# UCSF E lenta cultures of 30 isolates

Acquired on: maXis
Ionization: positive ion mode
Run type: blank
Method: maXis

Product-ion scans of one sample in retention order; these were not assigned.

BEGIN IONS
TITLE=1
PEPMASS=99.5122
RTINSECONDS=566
98.0028 539
97.0098 999
88.0042 917
81.0724 136
76.9320 114
END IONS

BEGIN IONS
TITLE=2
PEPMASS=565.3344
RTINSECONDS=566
565.3372 999
563.4142 69
563.3915 62
563.3236 74
563.2663 116
137.0576 67
123.0399 96
113.0587 81
99.0424 101
97.0630 70
END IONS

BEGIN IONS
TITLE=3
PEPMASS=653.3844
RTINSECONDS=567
653.3854 999
385.1815 62
329.1581 100
267.1191 64
261.1830 67
235.1309 80
181.0840 74
137.0119 65
124.0873 66
123.0409 111
END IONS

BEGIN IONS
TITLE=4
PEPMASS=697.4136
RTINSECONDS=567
697.4149 999
393.1883 61
271.1085 70
235.1305 63
219.0963 65
211.0284 69
193.0136 104
179.0008 113
123.0806 78
123.0418 120
END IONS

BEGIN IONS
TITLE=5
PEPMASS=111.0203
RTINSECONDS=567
109.0175 126
106.0149 210
100.0132 216
98.0056 379
97.0100 999
89.0018 357
88.0038 917
87.0044 167
83.9967 155
78.9993 441
END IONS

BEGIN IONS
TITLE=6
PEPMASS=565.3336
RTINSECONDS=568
565.3351 999
563.3290 112
563.2741 134
377.1938 77
282.2809 138
211.1003 69
195.0980 77
123.0433 70
97.0638 97
95.0858 78
END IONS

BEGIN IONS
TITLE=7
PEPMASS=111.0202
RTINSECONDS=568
109.0197 112
106.0154 152
100.0135 105
98.0061 339
97.0096 799
89.0021 299
88.0036 999
87.0039 132
83.9966 149
78.9984 363
END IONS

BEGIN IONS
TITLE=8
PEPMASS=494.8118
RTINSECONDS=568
493.2328 537
489.8093 512
426.7922 440
381.8017 999
293.1357 454
244.7896 380
215.7906 358
137.0590 388
113.0599 322
97.0656 363
END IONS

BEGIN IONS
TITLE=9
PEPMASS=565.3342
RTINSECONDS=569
565.3372 999
563.4489 73
563.3856 82
347.1740 79
310.3098 147
282.2809 69
227.0877 72
123.0799 83
123.0425 165
109.1016 94
END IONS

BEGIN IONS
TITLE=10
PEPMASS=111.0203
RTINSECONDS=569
109.0179 103
106.0152 232
100.0146 101
98.0043 352
97.0095 965
89.0022 373
88.0039 999
87.0033 233
79.9967 158
78.9994 399
END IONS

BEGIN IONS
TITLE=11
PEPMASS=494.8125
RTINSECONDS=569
489.8073 612
471.8024 356
381.8027 800
363.7891 421
223.0945 349
215.7874 359
190.8704 523
181.0879 363
177.0888 581
123.0426 999
END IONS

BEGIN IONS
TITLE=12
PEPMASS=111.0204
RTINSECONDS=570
109.0185 163
106.0144 241
100.0124 199
98.0049 349
97.0094 913
89.0013 193
88.0042 999
87.0037 145
79.9964 145
78.9988 421
END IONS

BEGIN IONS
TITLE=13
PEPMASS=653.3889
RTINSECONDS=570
653.3895 999
351.2152 94
339.1453 89
329.1572 153
293.1344 117
197.0764 112
137.0584 122
137.0108 99
123.0800 90
123.0408 135
END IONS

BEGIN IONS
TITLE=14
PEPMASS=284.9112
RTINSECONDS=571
261.8949 722
259.8930 802
240.8772 598
215.8898 583
192.8728 999
123.0806 744
115.9613 780
99.0445 773
95.0859 919
83.0842 605
END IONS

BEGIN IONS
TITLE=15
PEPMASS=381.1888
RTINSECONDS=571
381.1898 999
379.1993 552
379.1747 582
307.1490 338
209.0765 473
181.0822 473
137.0604 526
123.0798 349
123.0397 413
97.0648 503
END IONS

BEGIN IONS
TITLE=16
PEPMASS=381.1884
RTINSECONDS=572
379.1717 940
321.1665 856
319.1487 596
317.2073 781
295.1526 688
193.0804 537
177.0918 739
137.0550 537
123.0411 999
111.0811 537
END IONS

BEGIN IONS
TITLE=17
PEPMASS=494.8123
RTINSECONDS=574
493.2198 473
492.3386 334
489.8080 953
426.7911 592
381.7970 999
336.8025 457
318.7910 396
223.0993 350
123.0417 719
111.0794 542
END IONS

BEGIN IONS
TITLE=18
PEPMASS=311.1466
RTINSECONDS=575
311.1444 542
309.1636 389
309.1312 999
253.1009 362
251.1249 142
181.0868 613
121.1038 156
113.0616 174
97.0642 208
95.0847 174
END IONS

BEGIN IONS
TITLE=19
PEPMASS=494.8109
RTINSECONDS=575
493.2375 581
489.8102 383
381.8032 383
336.8015 344
215.7889 365
170.8660 330
157.0855 354
123.0433 999
109.1003 330
97.0668 457
END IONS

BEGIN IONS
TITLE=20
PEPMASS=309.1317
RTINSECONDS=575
309.1335 999
307.1787 67
307.1494 104
251.1276 111
235.1313 104
193.0808 69
181.0849 133
123.0432 246
111.1211 67
97.0630 82
END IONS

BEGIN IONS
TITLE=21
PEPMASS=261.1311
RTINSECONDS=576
261.1313 999
259.1731 65
245.0910 59
209.0512 68
204.9206 56
183.1064 68
144.9693 76
135.0265 57
115.0731 63
109.1002 54
END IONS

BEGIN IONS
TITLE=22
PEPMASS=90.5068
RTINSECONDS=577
89.0023 248
88.8974 157
88.0039 999
86.0141 148
83.9978 176
79.9943 100
78.9990 319
END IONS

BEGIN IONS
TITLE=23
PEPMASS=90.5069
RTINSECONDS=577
89.0013 203
88.0044 999
78.9977 334
77.9984 108
END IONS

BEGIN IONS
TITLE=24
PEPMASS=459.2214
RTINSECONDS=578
459.2201 999
457.2348 571
329.1619 465
269.1384 527
255.1190 444
253.1047 555
197.0784 428
139.0729 484
137.0586 515
123.0415 828
END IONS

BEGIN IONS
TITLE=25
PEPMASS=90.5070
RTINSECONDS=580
89.0027 87
88.0039 999
87.0038 197
83.9951 169
79.9966 270
78.9989 287
END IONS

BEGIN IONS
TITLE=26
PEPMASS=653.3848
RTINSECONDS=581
653.3904 999
367.1721 64
329.1590 58
137.0949 57
137.0598 56
137.0091 60
123.0816 58
123.0410 96
121.1020 57
113.0601 62
END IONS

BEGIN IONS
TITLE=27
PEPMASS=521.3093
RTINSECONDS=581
521.3119 999
519.3976 117
519.3300 161
519.2800 124
208.1788 87
193.0872 114
123.0431 85
109.0627 95
101.0586 139
97.0644 131
END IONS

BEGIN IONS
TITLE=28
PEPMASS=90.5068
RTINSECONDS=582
88.0053 999
87.0034 163
84.9945 77
79.9962 83
END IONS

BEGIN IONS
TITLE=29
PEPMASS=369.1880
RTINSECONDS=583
369.1913 999
367.2124 562
367.1726 577
309.1689 338
255.1188 338
181.0811 344
139.1129 266
123.0798 613
123.0390 539
95.0841 407
END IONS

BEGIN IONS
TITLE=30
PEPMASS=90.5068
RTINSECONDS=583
88.0045 999
83.9963 313
79.9960 145
78.9994 364
END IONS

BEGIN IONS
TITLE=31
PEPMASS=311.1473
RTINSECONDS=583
311.1507 758
309.1684 482
309.1309 999
237.1080 326
181.0835 211
137.0599 186
125.0588 186
125.0192 183
123.0418 435
85.0269 167
END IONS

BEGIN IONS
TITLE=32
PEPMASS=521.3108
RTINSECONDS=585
521.3065 999
475.9906 71
321.2311 80
259.0856 67
235.1278 74
217.0828 72
169.0943 70
123.0396 148
115.0774 69
113.0602 74
END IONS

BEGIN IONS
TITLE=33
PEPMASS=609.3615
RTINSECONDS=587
609.3629 999
607.3162 94
606.3879 53
291.1601 84
199.0525 56
195.1041 100
183.0602 64
137.0583 89
123.0803 92
99.0430 65
END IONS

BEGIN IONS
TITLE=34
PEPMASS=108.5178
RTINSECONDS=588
89.0017 999
88.0034 859
87.0037 679
82.9969 879
77.9977 559
END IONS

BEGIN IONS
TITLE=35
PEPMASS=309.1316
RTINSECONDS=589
309.1313 999
307.1389 161
273.1789 84
163.0763 95
123.0793 113
123.0438 82
119.0853 76
116.9700 80
107.0859 93
95.0857 87
END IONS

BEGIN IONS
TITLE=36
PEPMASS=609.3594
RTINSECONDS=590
609.3602 999
606.5048 75
307.1590 92
251.1282 58
199.0536 62
124.0846 72
123.1185 57
123.0416 184
111.0798 73
97.0668 78
END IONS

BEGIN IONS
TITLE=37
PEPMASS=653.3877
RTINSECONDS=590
653.3892 999
651.3330 73
345.1485 72
337.1633 68
329.1599 82
237.1100 88
181.0876 90
123.0826 80
123.0440 68
99.0445 68
END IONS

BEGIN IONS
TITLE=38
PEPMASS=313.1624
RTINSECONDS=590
313.1650 999
311.1483 456
311.1161 126
237.1140 128
195.1016 188
183.0616 178
181.0870 237
123.0419 396
97.0639 138
93.0701 171
END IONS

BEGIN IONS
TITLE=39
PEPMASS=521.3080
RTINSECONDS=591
521.3098 999
519.4527 71
239.0868 90
221.1183 72
197.0784 103
165.0916 67
123.1168 66
123.0406 166
101.0586 82
97.0653 119
END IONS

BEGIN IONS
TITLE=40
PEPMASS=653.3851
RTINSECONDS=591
653.3867 999
651.3230 67
381.1875 70
329.1500 106
255.1195 84
251.0938 69
225.1000 65
197.0788 78
179.0691 66
139.0363 108
END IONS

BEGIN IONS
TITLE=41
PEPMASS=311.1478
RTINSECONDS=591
311.1516 584
309.1295 999
181.0859 423
137.0978 189
137.0652 230
125.0215 189
123.0797 595
123.0422 223
95.0460 223
83.0107 236
END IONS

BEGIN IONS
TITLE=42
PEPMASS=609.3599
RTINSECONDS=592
609.3610 999
607.2880 129
351.1761 130
293.1375 86
255.1187 89
181.0834 110
167.1121 78
123.1172 116
123.0444 155
97.0658 102
END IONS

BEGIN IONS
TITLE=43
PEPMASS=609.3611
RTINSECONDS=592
609.3608 999
607.2909 77
351.1754 65
209.0799 98
197.0804 65
181.0839 68
123.0826 81
123.0451 135
99.0448 104
97.1046 63
END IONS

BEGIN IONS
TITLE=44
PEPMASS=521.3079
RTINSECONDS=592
521.3123 999
519.2730 144
181.0836 112
137.0975 114
123.0799 100
119.0906 121
113.0614 141
109.1006 137
99.0456 108
83.0494 105
END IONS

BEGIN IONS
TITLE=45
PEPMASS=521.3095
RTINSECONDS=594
521.3101 999
519.3811 77
519.2570 107
299.0601 80
155.0699 64
123.0809 92
123.0405 81
109.0997 90
99.0459 71
81.0688 69
END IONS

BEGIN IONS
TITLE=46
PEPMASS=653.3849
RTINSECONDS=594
653.3864 999
385.1935 56
369.1934 56
349.2025 55
329.1566 56
237.1076 47
149.1342 49
139.0768 74
123.0787 55
123.0417 136
END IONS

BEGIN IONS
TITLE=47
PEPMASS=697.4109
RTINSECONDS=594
697.4118 999
397.1839 98
327.1428 83
223.0907 87
209.0120 131
193.0192 184
181.0811 111
137.0938 96
127.0741 80
93.0713 94
END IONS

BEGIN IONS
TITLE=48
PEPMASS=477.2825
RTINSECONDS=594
477.2853 999
475.2690 156
363.1774 132
271.1127 143
255.1210 144
123.0793 209
123.0428 283
111.0793 235
101.0572 169
97.0664 209
END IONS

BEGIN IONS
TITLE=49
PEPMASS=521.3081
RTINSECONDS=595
521.3084 999
375.2513 131
195.1006 131
192.0683 141
177.0923 129
123.0815 227
123.0422 208
113.0579 171
101.0705 178
95.0822 162
END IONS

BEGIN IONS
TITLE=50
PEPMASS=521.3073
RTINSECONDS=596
521.3056 999
519.2797 199
255.1210 151
209.0766 110
137.0940 120
123.0424 128
121.1014 198
103.0409 114
99.0418 217
97.1031 132
END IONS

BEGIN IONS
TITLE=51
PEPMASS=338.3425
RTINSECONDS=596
303.3089 563
279.1295 547
183.0637 682
139.1133 531
123.0777 555
121.1033 999
121.0633 626
109.0639 777
97.0643 872
85.1003 603
END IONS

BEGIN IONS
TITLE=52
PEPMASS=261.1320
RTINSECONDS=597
261.1318 999
259.1472 32
234.0400 31
183.1042 57
175.0062 42
158.9800 32
137.0598 31
133.1003 34
97.0663 77
95.0434 30
END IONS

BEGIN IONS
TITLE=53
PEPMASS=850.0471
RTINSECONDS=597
850.0516 116
847.4219 47
809.9939 47
809.0028 187
808.0002 999
675.9771 155
523.9648 53
248.9188 46
228.9126 56
195.1044 54
END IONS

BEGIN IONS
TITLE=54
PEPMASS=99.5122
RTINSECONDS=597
98.0041 386
97.0100 986
96.0037 120
89.0019 364
88.0048 999
82.0649 218
81.9317 60
78.9972 63
END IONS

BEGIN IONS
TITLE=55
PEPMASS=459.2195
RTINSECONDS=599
459.2235 999
457.2276 430
253.1157 315
197.0847 430
195.0979 380
137.0573 612
123.0820 652
123.0415 684
99.0444 422
97.0645 390
END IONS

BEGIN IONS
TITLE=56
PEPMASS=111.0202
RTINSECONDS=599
98.9971 113
98.0049 285
97.0092 654
93.0038 87
89.0018 341
88.0039 999
84.9937 85
83.9969 196
79.9951 195
78.9985 507
END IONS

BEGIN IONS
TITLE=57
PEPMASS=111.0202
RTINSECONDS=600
107.0104 92
98.9974 183
98.0054 354
97.0086 701
89.0014 345
88.0043 999
87.0043 209
83.9962 206
79.9960 330
78.9983 878
END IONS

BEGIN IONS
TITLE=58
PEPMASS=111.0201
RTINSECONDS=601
106.0154 170
100.0140 159
98.0047 258
97.0094 759
96.0094 89
89.0019 225
88.0041 999
87.0032 107
83.9967 124
78.9986 405
END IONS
